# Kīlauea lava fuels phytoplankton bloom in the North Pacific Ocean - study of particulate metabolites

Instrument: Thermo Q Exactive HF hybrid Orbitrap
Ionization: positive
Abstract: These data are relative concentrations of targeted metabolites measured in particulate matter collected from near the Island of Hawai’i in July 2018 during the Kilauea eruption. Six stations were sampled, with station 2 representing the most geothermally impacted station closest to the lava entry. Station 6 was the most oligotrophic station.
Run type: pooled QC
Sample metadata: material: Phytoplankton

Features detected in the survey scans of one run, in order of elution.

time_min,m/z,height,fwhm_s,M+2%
8.59,258.206,6.9e4,3,-
8.59,211.988,5.4e4,8,-
8.59,226.991,4.2e4,9,-
8.59,90.009,4.0e4,6,-
8.59,127.967,3.1e4,78,-
8.60,328.212,5.1e4,3,-
8.60,228.232,3.8e4,12,-
8.61,293.175,5.1e4,5,-
8.61,271.003,5.0e4,10,-
8.61,372.190,3.9e4,2,-
8.62,95.050,2.7e5,26,-
8.62,356.243,1.4e5,3,-
8.62,333.167,1.3e5,3,-
8.62,216.096,1.2e5,5,-
8.62,255.123,1.1e5,3,-
8.62,209.117,1.1e5,3,-
8.62,237.112,1.0e5,3,-
8.62,133.530,4.2e4,8,-
8.62,284.041,4.0e4,9,-
8.62,247.246,3.1e4,22,-
8.63,245.175,1.7e5,3,-
8.63,365.175,1.0e5,3,-
8.63,203.604,6.4e4,2,-
8.63,317.196,6.3e4,3,-
8.63,183.091,4.9e4,2,-
8.64,102.091,9.4e4,12,-
8.64,227.164,3.1e4,3,-
8.65,209.154,3.4e4,27,-
8.66,195.051,3.8e4,7,-
8.67,295.227,1.3e5,4,-
8.67,331.248,2.7e5,3,-
8.67,125.038,2.2e5,160,-
8.67,353.230,1.3e5,3,-
8.67,313.237,1.0e5,3,-
8.67,213.924,5.5e4,13,-
8.67,99.014,3.9e4,4,-
8.67,166.899,3.8e4,12,-
8.67,90.009,3.6e4,5,-
8.67,101.060,3.5e4,53,-
8.67,211.989,3.2e4,6,-
8.68,357.169,4.7e4,2,-
8.68,111.024,4.5e4,12,-
8.68,269.175,3.6e4,3,-
8.69,95.044,3.6e5,9,-
8.69,181.072,4.9e4,19,-
8.69,257.175,3.6e4,3,-
8.69,335.860,3.1e4,8,-
8.69,228.232,3.1e4,5,-
8.70,101.769,4.4e4,8,-
8.70,163.075,4.0e4,44,-
8.70,240.232,3.6e4,3,-
8.71,343.296,2.3e5,4,-
8.71,193.063,3.7e4,15,-
8.71,129.536,3.4e4,4,-
8.72,277.180,9.9e4,4,-
8.72,102.092,8.7e4,6,-
8.72,295.190,7.2e4,3,-
8.72,181.122,5.2e4,20,-
8.72,90.009,4.7e4,2,-
8.72,219.607,4.6e4,2,-
8.73,415.190,4.0e4,2,-
8.73,167.070,5.3e4,15,-
8.74,166.159,4.1e4,3,-
8.74,161.998,3.3e4,7,-
8.74,200.012,3.1e4,5,-
8.75,90.009,4.3e4,2,-
8.75,152.039,3.6e4,18,-
8.76,95.044,3.4e5,8,-
8.76,432.238,9.6e4,3,-
8.76,165.071,6.2e4,8,-
8.76,274.090,3.1e4,18,-
8.77,387.180,2.2e5,3,-
8.77,404.207,1.8e5,3,-
8.77,211.004,4.2e4,28,-
8.77,267.196,3.3e4,6,-
8.77,105.070,3.2e4,9,-
8.78,98.014,3.4e4,12,-
8.79,102.088,1.1e5,4,-
8.79,132.035,7.3e4,6,-
8.79,122.618,5.0e4,5,-
8.79,110.080,4.4e4,16,-
8.79,139.103,3.9e4,5,-
8.79,113.518,3.6e4,10,-
8.79,282.857,3.2e4,10,-
8.80,130.008,3.1e5,7,-
8.80,101.980,1.2e5,6,-
8.80,123.551,8.9e4,77,-
8.80,122.476,6.0e4,13,-
8.80,229.180,5.7e4,2,-
8.80,138.931,4.9e4,13,-
8.80,145.073,4.9e4,13,-
8.80,214.253,4.5e4,13,-
8.80,90.009,4.1e4,5,-
8.80,123.548,3.7e4,72,-
8.80,167.125,3.5e4,13,-
8.80,112.051,3.3e4,14,-
8.80,195.102,1.6e5,18,-
8.80,99.056,3.4e4,27,-
8.81,102.533,4.4e5,488,-
8.81,102.092,8.5e4,6,-
